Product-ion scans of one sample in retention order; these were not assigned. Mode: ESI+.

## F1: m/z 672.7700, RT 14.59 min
strong (>30%): 672.7795
medium (5-30%): 647.3787
weak (<5%): 98.9799 246.9874 313.2654 334.1553 453.1535 559.0386 591.9563 627.3367 632.5555 658.5255

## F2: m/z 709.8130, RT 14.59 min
strong (>30%): 190.0663 209.1300 255.1559 318.9486 409.2752 437.2833 583.8809 608.3937 664.4816 669.4892
medium (5-30%): 221.0355 390.2673 409.1291 545.2888

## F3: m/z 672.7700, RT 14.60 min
strong (>30%): 672.7786
medium (5-30%): 554.3604
weak (<5%): 107.9721 165.0838 177.1089 327.0951 329.1861 459.2775 460.3119 503.6004 514.1427 613.6595 655.4210 664.1718

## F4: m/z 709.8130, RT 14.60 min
strong (>30%): 115.0752 259.2155 364.1629 445.2767 447.2914 447.3073 553.8695 579.4365 584.3975 585.8961 641.4415 665.0573 668.9363 682.7073

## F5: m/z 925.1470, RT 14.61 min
strong (>30%): 925.1514
medium (5-30%): 101.0595 369.0844 376.8981 507.3997 519.4282 594.2766 660.4682 735.4969 751.1621 789.9045 812.7601 879.6188
weak (<5%): 118.0894

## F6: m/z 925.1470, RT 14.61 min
strong (>30%): 925.1438
medium (5-30%): 674.4781
weak (<5%): 515.3289 569.6263 586.9886 799.6436 845.5681 879.9117

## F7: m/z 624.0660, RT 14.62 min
strong (>30%): 173.1379 243.9369 279.1925 337.3376 375.2537 442.3537 443.0906 483.3176 586.5415 587.5392

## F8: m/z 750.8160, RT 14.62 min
strong (>30%): 145.1156 750.8193
medium (5-30%): 103.0837 438.3293 454.7809 673.6146

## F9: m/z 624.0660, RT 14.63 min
strong (>30%): 428.0866 539.4601 553.5063 586.5567 587.3470

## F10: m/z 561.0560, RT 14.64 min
strong (>30%): 220.1247 243.9377 298.2762 351.1797 360.2140 367.0347 395.0062 516.2673 520.4420 551.5387

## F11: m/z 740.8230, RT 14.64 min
strong (>30%): 740.8241
medium (5-30%): 101.1150 117.1026 155.1152 175.1398 198.1270 225.9673 386.2626 412.9770 467.2444 551.4943 630.8961 640.4514 698.6700

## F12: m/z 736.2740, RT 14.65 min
strong (>30%): 157.1403 183.1290 465.2730 468.3248 567.3265 663.5683 714.7045 719.3385 721.4637

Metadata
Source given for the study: cover crops
Preparation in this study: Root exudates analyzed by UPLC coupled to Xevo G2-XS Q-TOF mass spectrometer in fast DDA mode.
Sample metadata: material: root exudate
Title: CoverCrop RootExudates LCMS/MS DDA
Accession: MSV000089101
